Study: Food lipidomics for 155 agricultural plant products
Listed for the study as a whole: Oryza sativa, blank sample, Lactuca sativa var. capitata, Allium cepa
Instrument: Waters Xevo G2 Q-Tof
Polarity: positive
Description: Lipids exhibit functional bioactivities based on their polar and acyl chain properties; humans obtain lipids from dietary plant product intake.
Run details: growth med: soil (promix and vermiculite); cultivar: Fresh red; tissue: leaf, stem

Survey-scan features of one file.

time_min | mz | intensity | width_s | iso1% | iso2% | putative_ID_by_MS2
4.21 | 796.589 | 1.3e5 | 9 | 53 | 15 |
4.21 | 960.658 | 7.3e4 | 9 | 57 | 19 |
4.21 | 617.513 | 2.0e4 | 11 | 40 | 21 |
4.21 | 1495.079 | 9.7e3 | 8 | - | - |
4.21 | 919.554 | 9.3e3 | 11 | 19 | 25 |
4.21 | 1537.118 | 2.9e3 | 13 | - | - |
4.21 | 578.518 | 2.1e3 | 15 | - | - |
4.21 | 817.612 | 1.8e3 | 13 | - | - |
4.24 | 1542.141 | 1.1e4 | 13 | 85 | 38 |
4.24 | 1500.093 | 9.2e3 | 9 | - | - |
4.24 | 921.581 | 2.1e3 | 13 | 47 | - |
4.24 | 1459.060 | 2.1e3 | 13 | - | - |
4.28 | 784.581 | 3.7e5 | 13 | 48 | 14 |
4.28 | 742.534 | 3.5e4 | 9 | 44 | - | PE 36:3, C41H76NO8P [M+H]+
4.28 | 630.507 | 2.4e4 | 7 | 47 | - |
4.28 | 936.659 | 2.4e4 | 7 | - | - |
4.28 | 579.532 | 7.7e3 | 7 | - | - |
4.28 | 746.568 | 4.5e3 | 9 | - | - |
4.28 | 923.500 | 1.9e3 | 13 | - | - |
4.28 | 923.538 | 1.8e3 | 13 | - | - |
4.32 | 748.578 | 1.4e4 | 9 | - | - |
4.32 | 730.532 | 6.6e3 | 11 | - | - |
4.32 | 1568.147 | 3.2e3 | 11 | 100 | - |
4.32 | 613.480 | 2.2e3 | 9 | - | - |
4.32 | 842.632 | 1.9e3 | 13 | 55 | - |
4.32 | 1527.107 | 1.7e3 | 17 | 61 | - |
4.35 | 810.597 | 8.3e4 | 8 | 54 | 15 | PC 38:4, C46H84NO8P [M+H]+
4.35 | 430.378 | 2.6e4 | 8 | 42 | - |
4.35 | 734.564 | 1.7e4 | 10 | 38 | - |
4.35 | 769.554 | 1.4e4 | 11 | - | - |
4.35 | 429.371 | 1.2e4 | 12 | - | - |
4.35 | 603.531 | 1.8e3 | 13 | - | - |
4.35 | 715.518 | 1.7e3 | 15 | - | - |
4.39 | 772.585 | 7.7e4 | 8 | 46 | 13 |
4.39 | 593.511 | 5.3e3 | 8 | - | - |
4.39 | 337.272 | 1.8e3 | 8 | - | - |
4.42 | 963.676 | 6.7e3 | 15 | - | - |
4.45 | 907.516 | 4.3e5 | 8 | 73 | 40 |
4.45 | 718.535 | 9.6e3 | 8 | 43 | 13 |
4.45 | 750.594 | 3.8e3 | 10 | - | - |
4.45 | 568.423 | 1.9e3 | 10 | - | - |
4.45 | 885.544 | 1.8e3 | 12 | - | - |
4.49 | 906.510 | 9.0e3 | 8 | - | - |
4.49 | 905.516 | 2.0e3 | 12 | - | - |
4.53 | 760.581 | 1.1e5 | 14 | 51 | 14 | PC 34:1, C42H82NO8P [M+H]+
4.53 | 798.606 | 5.2e4 | 10 | 47 | - |
4.53 | 619.528 | 6.8e3 | 8 | - | - |
4.56 | 632.523 | 5.6e4 | 8 | - | - | C39H70NO5+
4.56 | 634.532 | 6.5e3 | 8 | - | - |
4.56 | 604.528 | 6.3e3 | 6 | 42 | - |
4.56 | 587.505 | 4.4e3 | 9 | - | - |
4.59 | 744.552 | 3.6e4 | 7 | 42 | 9 |
4.59 | 597.492 | 2.1e3 | 7 | - | - |
4.62 | 786.599 | 1.9e5 | 11 | 50 | 14 | PC 36:2, C44H84NO8P [M+H]+
4.62 | 844.655 | 2.6e3 | 9 | - | - |
4.62 | 607.513 | 1.9e3 | 9 | - | - |
4.65 | 770.569 | 5.6e3 | 7 | 70 | - |
4.68 | 812.613 | 3.4e4 | 22 | 47 | 8 | PC 38:3, C46H86NO8P [M+H]+
4.68 | 538.537 | 3.7e3 | 5 | - | - |
4.68 | 814.636 | 3.5e3 | 20 | - | - |
4.71 | 907.521 | 3.9e4 | 12 | 72 | 43 |
4.71 | 776.614 | 2.1e4 | 8 | 47 | - |
4.71 | 495.474 | 4.5e3 | 9 | - | - |
4.71 | 887.573 | 3.3e3 | 16 | 87 | 29 |
4.71 | 975.568 | 3.2e3 | 10 | 73 | 32 |
4.71 | 905.578 | 3.0e3 | 10 | 47 | - |
4.71 | 784.659 | 1.8e3 | 10 | - | - |
4.75 | 449.469 | 5.1e4 | 11 | 36 | - |
4.75 | 887.561 | 4.9e3 | 10 | 59 | 20 |
4.75 | 919.586 | 2.6e3 | 9 | - | - |
4.75 | 468.482 | 1.8e3 | 25 | - | - |
4.78 | 608.522 | 1.0e5 | 9 | 40 | 9 |
4.78 | 465.464 | 9.3e4 | 15 | 35 | - |
4.78 | 816.649 | 1.6e4 | 6 | - | - |
4.78 | 523.517 | 9.4e3 | 10 | 44 | - |
4.78 | 484.505 | 5.6e3 | 11 | - | - |
4.78 | 592.501 | 4.7e3 | 11 | - | - |
4.78 | 613.478 | 3.3e3 | 11 | - | - |
4.78 | 525.535 | 2.4e3 | 11 | - | - |
4.78 | 337.269 | 2.0e3 | 20 | - | - |
4.82 | 634.536 | 1.2e5 | 8 | 45 | 11 |
4.82 | 617.511 | 1.2e4 | 8 | - | - |
4.82 | 800.617 | 6.1e3 | 15 | 39 | - |
4.82 | 573.484 | 5.0e3 | 8 | 40 | 19 |
4.82 | 838.628 | 1.7e3 | 11 | 60 | - |
4.85 | 482.491 | 3.3e4 | 10 | 37 | - | C31H64NO2+
4.89 | 778.627 | 2.6e4 | 7 | 46 | - |
4.89 | 893.524 | 5.9e3 | 8 | 35 | - |
4.89 | 451.356 | 4.7e3 | 7 | - | - |
4.89 | 600.505 | 2.8e3 | 6 | - | - |
4.92 | 891.523 | 1.5e4 | 8 | - | - |
4.92 | 662.569 | 6.2e3 | 11 | 48 | - |
4.92 | 890.517 | 2.7e3 | 8 | - | - |
4.96 | 632.558 | 1.6e4 | 7 | 42 | - |
4.96 | 789.614 | 4.8e3 | 13 | 53 | - |
4.99 | 544.506 | 7.5e4 | 7 | 41 | 9 |
4.99 | 449.469 | 2.9e4 | 9 | 33 | 15 |
4.99 | 467.483 | 4.1e3 | 15 | - | - |
5.03 | 663.451 | 3.1e4 | 6 | 45 | - | Tris(2,4-di-tert-butylphenyl)phosphate, C42H63O4P [M+H]+
5.03 | 772.582 | 1.1e4 | 8 | 49 | 18 |
5.03 | 762.632 | 7.2e3 | 7 | 35 | 13 |
5.03 | 910.536 | 2.1e3 | 7 | 58 | - |
5.07 | 610.538 | 2.0e5 | 7 | 39 | 10 | DG 34:2, C37H68O5 [M+NH4]+
5.07 | 313.273 | 2.0e4 | 7 | - | - |
5.07 | 337.273 | 1.2e4 | 7 | - | - |
5.07 | 615.495 | 9.5e3 | 7 | - | - |
5.07 | 593.512 | 9.2e3 | 7 | - | - |
5.07 | 631.468 | 3.1e3 | 8 | - | - |
5.07 | 681.482 | 2.1e3 | 8 | - | - |
5.07 | 1006.736 | 1.7e3 | 8 | - | - |
5.10 | 575.501 | 2.5e4 | 9 | 40 | - |
5.10 | 479.481 | 7.5e3 | 8 | - | - |
5.10 | 784.589 | 3.2e3 | 10 | - | - |
5.10 | 826.630 | 1.6e3 | 10 | 54 | - |
5.13 | 885.549 | 5.3e4 | 10 | 60 | 21 |
5.13 | 636.554 | 3.3e4 | 8 | 44 | 12 | DG 36:3, C39H70O5 [M+NH4]+
5.13 | 814.629 | 2.9e4 | 10 | 55 | 12 | PC 38:2, C46H88NO8P [M+H]+
5.13 | 844.608 | 3.2e3 | 8 | 63 | - |
5.13 | 888.554 | 2.8e3 | 13 | - | - |
5.13 | 496.508 | 2.4e3 | 8 | - | - |
5.16 | 804.641 | 4.3e3 | 10 | - | - |
5.22 | 893.540 | 7.4e5 | 10 | 71 | 38 |
5.22 | 1340.804 | 2.1e3 | 6 | 89 | - |
5.23 | 894.432 | 7.3e3 | 7 | - | - |
5.25 | 892.533 | 1.0e5 | 8 | - | - |
5.25 | 891.526 | 4.2e3 | 8 | - | - |
5.25 | 570.440 | 4.0e3 | 10 | 39 | - |
5.26 | 907.520 | 5.1e3 | 8 | 84 | 47 |
5.26 | 937.529 | 4.7e3 | 5 | 63 | - |
5.28 | 844.685 | 1.7e4 | 6 | 54 | 14 | C48H93NO10 [M+H]+
5.28 | 798.606 | 2.1e3 | 7 | 39 | - |
5.30 | 552.430 | 2.2e4 | 16 | - | - |
5.30 | 815.636 | 4.4e3 | 13 | - | - |
5.30 | 788.622 | 3.1e3 | 7 | - | - |
5.30 | 586.538 | 3.1e3 | 4 | - | - |
5.30 | 844.595 | 2.4e3 | 10 | - | - |
5.30 | 554.431 | 2.2e3 | 5 | - | - |
5.33 | 806.658 | 8.8e3 | 6 | 52 | 13 |
5.33 | 782.568 | 4.3e3 | 41 | 48 | - |
5.33 | 845.609 | 2.3e3 | 13 | 27 | - |
5.33 | 951.593 | 2.2e3 | 15 | 73 | 46 |
5.34 | 758.567 | 5.8e3 | 41 | 37 | - | PC 34:2, C42H80NO8P [M+H]+
5.34 | 852.670 | 5.2e3 | 6 | - | - |
5.34 | 509.526 | 4.0e3 | 5 | - | - |
5.34 | 1196.822 | 1.7e3 | 3 | - | - |
5.36 | 656.617 | 1.1e4 | 6 | - | - |
5.36 | 840.645 | 5.3e3 | 12 | 61 | 19 |
5.36 | 551.503 | 2.4e3 | 6 | 58 | - |
5.38 | 612.555 | 2.0e4 | 5 | 39 | - | DG 34:1, C37H70O5 [M+NH4]+
5.38 | 577.508 | 3.9e3 | 5 | - | - |
5.38 | 576.496 | 3.5e3 | 6 | - | - |
5.38 | 313.272 | 2.1e3 | 10 | 24 | - |
5.38 | 977.576 | 2.0e3 | 5 | - | - |
5.38 | 339.289 | 1.6e3 | 6 | - | - |
5.40 | 828.653 | 2.4e3 | 15 | - | - |
5.40 | 873.539 | 2.0e3 | 6 | - | - |
5.43 | 749.623 | 1.3e4 | 6 | - | - |
5.43 | 535.430 | 1.1e4 | 11 | 42 | - |
5.43 | 553.435 | 9.5e3 | 16 | 17 | - |
5.43 | 784.661 | 6.6e3 | 8 | 53 | - |
5.43 | 545.507 | 6.6e3 | 8 | 37 | - |
5.43 | 826.680 | 3.4e3 | 9 | 70 | - |
5.43 | 565.507 | 1.7e3 | 8 | - | - |
5.45 | 572.539 | 2.3e5 | 9 | 43 | 10 |
5.45 | 630.592 | 1.8e4 | 6 | 54 | - |
5.45 | 844.606 | 2.7e3 | 19 | - | - |
5.49 | 1145.083 | 2.2e4 | 6 | - | - |
5.49 | 812.617 | 2.6e3 | 9 | 52 | - |
5.49 | 1002.758 | 2.2e3 | 9 | - | - |
5.52 | 800.617 | 3.3e4 | 9 | 46 | 17 | PE 40:2, C45H86NO8P [M+H]+
5.52 | 1465.085 | 1.0e4 | 6 | - | - |
5.52 | 1467.084 | 8.6e3 | 6 | - | - |
5.52 | 790.663 | 2.1e3 | 10 | 46 | - |
5.55 | 893.545 | 8.9e4 | 7 | 74 | 40 |
5.55 | 638.571 | 1.5e4 | 9 | 42 | - | DG 36:2, C39H72O5 [M+NH4]+
5.55 | 892.537 | 9.7e3 | 11 | - | - |
5.55 | 639.571 | 6.3e3 | 13 | - | - |
5.60 | 640.623 | 1.3e4 | 6 | 54 | - | C40H82NO4+
5.60 | 1534.166 | 1.6e3 | 6 | - | - |
5.64 | 854.685 | 3.7e4 | 6 | 58 | 16 | C53H92NO7+
5.64 | 828.669 | 7.6e3 | 6 | 30 | 16 |
5.64 | 873.641 | 3.0e3 | 13 | - | - |
5.66 | 907.590 | 3.8e3 | 6 | 46 | - |
5.66 | 915.560 | 2.5e3 | 7 | - | - |
5.66 | 652.631 | 2.3e3 | 10 | 38 | - |
5.68 | 682.633 | 6.0e4 | 6 | 49 | 11 | C42H83NO5 [M+H]+
5.68 | 979.754 | 2.2e3 | 7 | 56 | - |
5.68 | 1003.772 | 1.8e3 | 8 | - | - |
5.70 | 816.647 | 5.9e3 | 14 | 54 | - |
5.73 | 872.715 | 1.8e4 | 5 | - | - | C50H97NO10 [M+H]+
5.73 | 586.553 | 6.4e3 | 5 | 39 | - |
5.73 | 664.586 | 3.5e3 | 7 | 45 | 15 |
5.73 | 710.662 | 1.7e3 | 5 | 42 | - |
5.75 | 609.522 | 5.0e3 | 7 | - | - |
5.75 | 826.632 | 4.9e3 | 8 | 55 | - |
5.75 | 887.564 | 4.2e3 | 9 | 68 | - |
5.77 | 842.665 | 1.4e4 | 17 | 68 | 16 | PC 40:2, C48H92NO8P [M+H]+
5.77 | 814.631 | 1.2e4 | 8 | 50 | - | C46H89NO8P+
5.77 | 869.556 | 8.0e3 | 7 | 55 | - |
5.79 | 888.563 | 2.5e3 | 12 | - | - |
5.79 | 873.574 | 1.9e3 | 18 | - | - |
5.80 | 559.471 | 1.0e4 | 5 | - | - |
5.80 | 1027.777 | 1.7e3 | 8 | - | - |
5.83 | 1052.778 | 2.2e4 | 6 | 69 | 27 |
5.85 | 684.647 | 6.4e4 | 7 | 47 | - |
5.85 | 830.685 | 5.6e4 | 9 | 60 | 19 | C51H92NO7+
5.85 | 804.669 | 1.3e4 | 9 | 54 | 15 | C49H90NO7+
5.85 | 395.365 | 5.6e3 | 10 | 33 | - |
5.85 | 654.638 | 5.6e3 | 5 | 45 | - |
5.85 | 369.348 | 1.8e3 | 10 | - | - |
5.87 | 401.288 | 3.0e3 | 9 | - | - |
5.91 | 666.638 | 3.4e4 | 7 | 50 | 6 | C42H84NO4+
5.91 | 604.527 | 1.3e4 | 6 | 37 | 12 |
5.91 | 529.459 | 6.9e3 | 7 | - | - |
5.91 | 697.655 | 3.8e3 | 6 | - | - |
5.91 | 798.637 | 2.9e3 | 7 | 44 | - |
5.94 | 856.700 | 3.4e4 | 8 | 61 | 19 | C53H94NO7+
5.94 | 592.528 | 1.6e4 | 8 | 45 | - |
5.97 | 600.570 | 1.0e5 | 8 | 49 | - |
5.97 | 658.624 | 1.1e4 | 8 | - | - |
5.97 | 1159.532 | 2.1e3 | 13 | 73 | - |
6.01 | 818.687 | 1.6e4 | 7 | 55 | 18 | C50H92NO7+
6.01 | 1002.770 | 5.2e3 | 8 | - | - |
6.01 | 747.608 | 5.2e3 | 11 | - | - |
6.01 | 782.644 | 4.2e3 | 17 | 49 | - |
6.01 | 383.366 | 2.3e3 | 7 | - | - |
6.04 | 828.647 | 6.1e4 | 9 | 56 | 20 | PE 42:2, C47H90NO8P [M+H]+
6.06 | 871.572 | 1.2e6 | 9 | 58 | 18 |
6.06 | 872.661 | 1.2e4 | 9 | - | - |
6.06 | 561.487 | 4.9e3 | 9 | - | - |
6.09 | 668.654 | 3.5e4 | 7 | 45 | - |
6.09 | 648.608 | 1.5e4 | 7 | 52 | - |
6.09 | 698.666 | 2.9e3 | 11 | - | - |
6.09 | 872.729 | 2.7e3 | 11 | - | - |
6.12 | 844.698 | 3.1e3 | 12 | 25 | - |
6.16 | 832.700 | 1.1e5 | 10 | 58 | 18 | Sitoindoside I, C51H90O7 [M+NH4]+
6.16 | 710.663 | 2.8e4 | 6 | 45 | - |
6.16 | 397.382 | 1.5e4 | 10 | - | - | C29H49+
6.16 | 569.432 | 6.8e3 | 10 | 39 | - |
6.16 | 401.289 | 4.7e3 | 10 | - | - |
6.16 | 568.425 | 4.7e3 | 8 | - | - |
6.16 | 680.653 | 3.9e3 | 6 | 52 | - |
6.19 | 901.550 | 2.2e3 | 7 | - | - |
6.22 | 768.662 | 9.8e4 | 5 | 54 | - | C53H86NO2+
6.22 | 857.533 | 1.0e4 | 5 | 54 | 104 |
6.22 | 900.753 | 5.1e3 | 5 | - | - |
6.22 | 751.635 | 3.5e3 | 5 | 67 | - |
6.22 | 771.676 | 3.3e3 | 5 | - | - |
6.22 | 151.077 | 2.2e3 | 8 | - | - |
6.22 | 692.620 | 1.8e3 | 12 | - | - |
6.24 | 766.647 | 2.3e4 | 6 | - | - |
6.24 | 870.692 | 7.3e3 | 18 | - | - |
6.24 | 409.439 | 4.5e3 | 9 | - | - |
6.24 | 408.456 | 1.7e3 | 7 | - | - |
6.27 | 842.661 | 8.4e3 | 8 | 38 | - |
6.27 | 858.714 | 7.5e3 | 12 | 65 | 21 |
6.27 | 843.661 | 4.5e3 | 10 | - | - |
6.31 | 1030.792 | 6.8e3 | 5 | 60 | - |
6.31 | 871.700 | 4.1e3 | 20 | 29 | - |
6.33 | 587.502 | 3.3e4 | 7 | 43 | 9 | C38H67O4+
6.33 | 712.681 | 1.5e4 | 8 | 45 | 13 |
6.33 | 682.669 | 5.4e3 | 7 | - | - |
6.33 | 568.538 | 1.8e3 | 6 | - | - |
6.36 | 648.605 | 1.1e4 | 7 | - | - |
6.36 | 884.732 | 2.7e3 | 5 | 71 | - |
6.40 | 553.439 | 1.8e4 | 19 | 40 | 11 |
6.40 | 694.670 | 8.7e3 | 5 | - | - |
6.40 | 695.657 | 3.6e3 | 15 | - | - |
6.42 | 632.560 | 1.9e4 | 8 | 42 | - | C40H74NO4+
6.42 | 557.492 | 1.3e4 | 9 | 43 | - | C37H65O3+
6.42 | 552.431 | 8.3e3 | 11 | - | - |
6.48 | 620.559 | 3.0e4 | 7 | 45 | - | C39H74NO4+
6.48 | 592.554 | 2.5e3 | 6 | - | - |
6.48 | 151.076 | 2.5e3 | 7 | - | - |
6.51 | 587.503 | 2.7e4 | 7 | 42 | 28 | C38H67O4+
6.51 | 856.679 | 1.0e4 | 8 | 47 | - | PE 44:2, C49H94NO8P [M+H]+
6.51 | 604.529 | 6.3e3 | 9 | 40 | - |
6.55 | 814.668 | 1.5e4 | 6 | 51 | - |
6.55 | 694.632 | 4.0e3 | 6 | - | - |
6.55 | 905.539 | 2.1e3 | 6 | - | - |
6.59 | 696.685 | 1.2e4 | 6 | 59 | 8 |
6.60 | 391.284 | 1.9e3 | 16 | - | - |
6.61 | 857.710 | 2.0e3 | 6 | - | - |
6.61 | 470.521 | 1.6e3 | 3 | - | - |
6.62 | 860.734 | 6.4e3 | 5 | 44 | 20 |
6.65 | 1463.983 | 2.1e3 | 15 | 58 | 24 |
6.65 | 827.708 | 2.0e3 | 4 | - | - |
6.65 | 738.697 | 1.6e3 | 4 | 68 | - |
6.69 | 1462.973 | 2.3e3 | 12 | - | - |
6.71 | 850.617 | 1.1e4 | 5 | 59 | 26 |
6.75 | 558.524 | 1.6e3 | 7 | 50 | - |
6.77 | 468.513 | 5.6e4 | 6 | 34 | 7 | C31H66NO+
6.77 | 451.487 | 3.4e4 | 7 | 35 | 4 | C31H63O+
6.77 | 918.994 | 6.5e3 | 6 | 68 | 25 |
6.78 | 919.993 | 3.1e3 | 9 | 52 | - |
6.80 | 716.669 | 1.6e4 | 6 | 58 | 16 |
6.82 | 391.285 | 2.1e3 | 11 | 21 | - |
6.86 | 615.531 | 5.0e3 | 6 | 41 | - |
6.86 | 1447.974 | 1.7e3 | 6 | - | - |
6.88 | 864.628 | 5.8e4 | 5 | 61 | 24 |
6.88 | 1464.984 | 4.6e3 | 18 | 90 | 34 |
6.88 | 922.681 | 3.9e3 | 4 | 55 | 13 |
6.88 | 486.268 | 2.0e3 | 3 | 92 | - |
6.90 | 867.638 | 3.3e3 | 5 | - | - |
6.90 | 165.091 | 2.6e3 | 4 | - | - |
6.91 | 1466.976 | 2.0e3 | 5 | 43 | - |
6.93 | 585.524 | 3.0e3 | 5 | - | - |
6.95 | 766.687 | 5.0e3 | 6 | - | - |
6.95 | 758.566 | 1.7e3 | 62 | 48 | - |
6.97 | 618.579 | 6.1e3 | 4 | 62 | - |
6.97 | 648.590 | 5.9e3 | 4 | 46 | 7 |
6.98 | 884.706 | 2.3e3 | 8 | - | - |
7.00 | 620.613 | 2.5e3 | 6 | 53 | - |
7.01 | 654.651 | 2.5e4 | 5 | 43 | 13 |
7.01 | 619.611 | 7.1e3 | 5 | 37 | 18 |
7.01 | 615.529 | 5.9e3 | 5 | - | - |
7.01 | 722.668 | 4.9e3 | 6 | 56 | - |
7.01 | 636.641 | 4.2e3 | 6 | 38 | 13 |
7.02 | 766.646 | 2.8e4 | 6 | 52 | - |
7.02 | 855.519 | 6.8e3 | 5 | 54 | 97 |
7.02 | 637.633 | 2.1e3 | 5 | - | - |
7.04 | 748.608 | 4.8e3 | 7 | - | - |
7.04 | 749.619 | 4.5e3 | 6 | 46 | - |
7.05 | 594.481 | 1.7e3 | 7 | 52 | - |
7.05 | 1010.836 | 1.7e3 | 14 | - | - |
7.07 | 581.489 | 4.8e3 | 5 | - | - |
7.07 | 1449.972 | 2.2e3 | 14 | 74 | 53 |
7.08 | 812.651 | 2.8e4 | 6 | 62 | 21 |
7.08 | 1467.000 | 6.9e3 | 14 | 81 | 46 |
7.08 | 197.081 | 3.1e3 | 6 | - | - |
7.08 | 593.584 | 1.9e3 | 13 | 50 | - |
7.08 | 901.524 | 1.7e3 | 5 | - | - |
7.10 | 853.678 | 4.7e3 | 5 | - | - |
7.10 | 796.630 | 2.5e3 | 6 | - | - |
7.11 | 768.661 | 1.5e4 | 6 | 55 | 17 |
7.11 | 857.532 | 4.8e3 | 6 | - | - |
7.13 | 859.531 | 4.4e3 | 7 | 41 | 15 |
7.13 | 751.630 | 3.1e3 | 6 | 41 | - |
7.15 | 890.719 | 6.1e4 | 4 | 62 | 18 |
7.15 | 931.749 | 5.2e3 | 6 | - | - |
7.15 | 895.668 | 1.6e3 | 5 | - | - |
7.22 | 966.823 | 3.1e3 | 14 | - | - |
7.22 | 594.477 | 2.3e3 | 7 | 46 | - |
7.23 | 882.730 | 1.8e4 | 4 | 66 | 22 |
7.23 | 971.597 | 2.7e3 | 6 | 64 | 105 |
7.24 | 535.427 | 4.6e3 | 8 | 50 | 10 |
7.25 | 967.829 | 2.3e3 | 12 | - | - |
7.27 | 914.780 | 1.9e3 | 5 | 79 | - |
7.27 | 586.554 | 4.0e3 | 4 | 47 | 16 |
7.27 | 610.610 | 2.3e3 | 6 | - | - |
7.27 | 840.701 | 2.0e3 | 4 | - | - |
7.32 | 866.716 | 3.6e3 | 5 | 56 | - |
7.34 | 680.684 | 1.9e3 | 5 | 51 | - |
7.35 | 835.756 | 2.0e3 | 6 | 74 | - |
7.36 | 794.720 | 1.2e4 | 5 | 45 | 14 |
7.36 | 835.739 | 2.5e3 | 5 | 53 | - |
7.41 | 966.823 | 3.2e3 | 9 | - | - |
7.42 | 892.734 | 1.1e5 | 6 | 65 | 20 | TG 54:8, C57H94O6 [M+NH4]+
7.42 | 933.762 | 1.2e4 | 6 | 53 | 23 | C59H101N2O6+
7.44 | 784.730 | 3.6e3 | 7 | 68 | - |
7.47 | 854.719 | 4.0e3 | 5 | 69 | 17 |
7.47 | 866.720 | 2.5e3 | 6 | 50 | - |
7.50 | 880.732 | 2.0e3 | 7 | 72 | - |
7.50 | 704.628 | 1.9e3 | 3 | 41 | - |
7.50 | 1009.841 | 1.7e3 | 9 | 62 | 31 |
7.52 | 621.615 | 7.0e3 | 11 | 35 | - |
7.52 | 842.718 | 5.1e3 | 5 | 65 | 14 |
7.53 | 1008.838 | 2.2e3 | 15 | - | - |
7.54 | 916.788 | 3.3e3 | 5 | 45 | - |
7.54 | 1179.770 | 2.1e3 | 8 | 42 | - |
7.55 | 995.858 | 5.2e3 | 12 | 38 | 10 |
7.55 | 638.642 | 4.9e3 | 4 | 48 | - |
7.55 | 766.679 | 2.0e3 | 6 | - | - |
7.56 | 537.441 | 8.1e4 | 9 | 37 | 7 |
7.56 | 630.579 | 3.6e3 | 5 | - | - |
7.56 | 149.932 | 1.8e3 | 8 | - | - |
7.56 | 444.372 | 1.8e3 | 18 | - | - |
7.57 | 536.435 | 7.6e4 | 15 | - | - |
7.57 | 1181.782 | 1.7e3 | 7 | 88 | 49 |
7.59 | 535.427 | 1.8e4 | 8 | - | - |
7.59 | 581.432 | 1.5e4 | 8 | 42 | - |
7.59 | 994.855 | 8.4e3 | 10 | - | - |
7.59 | 553.439 | 7.8e3 | 8 | 42 | - |
7.59 | 609.521 | 6.5e3 | 8 | 56 | - |
7.59 | 203.179 | 1.6e3 | 6 | 20 | - |
7.61 | 654.616 | 2.4e3 | 6 | 51 | - |
7.61 | 595.486 | 1.7e3 | 7 | - | - |
7.66 | 868.737 | 1.2e5 | 7 | 59 | 19 | TG 52:6, C55H94O6 [M+NH4]+
7.66 | 909.765 | 9.7e3 | 7 | 75 | - |
7.66 | 722.717 | 3.3e3 | 7 | 68 | - |
7.68 | 894.754 | 1.7e5 | 5 | 63 | 22 |
7.68 | 935.781 | 1.3e4 | 6 | 62 | 12 |
7.68 | 899.711 | 2.6e3 | 6 | - | - |
7.73 | 856.736 | 5.4e3 | 8 | 58 | - |
7.73 | 942.817 | 2.3e3 | 7 | - | - |
7.74 | 856.742 | 4.3e3 | 9 | 74 | - |
7.76 | 921.751 | 7.9e3 | 5 | - | - |
7.76 | 994.859 | 7.7e3 | 9 | 81 | 27 |
7.76 | 822.754 | 7.4e3 | 5 | 53 | - |
7.76 | 818.715 | 2.7e3 | 8 | 46 | 11 |
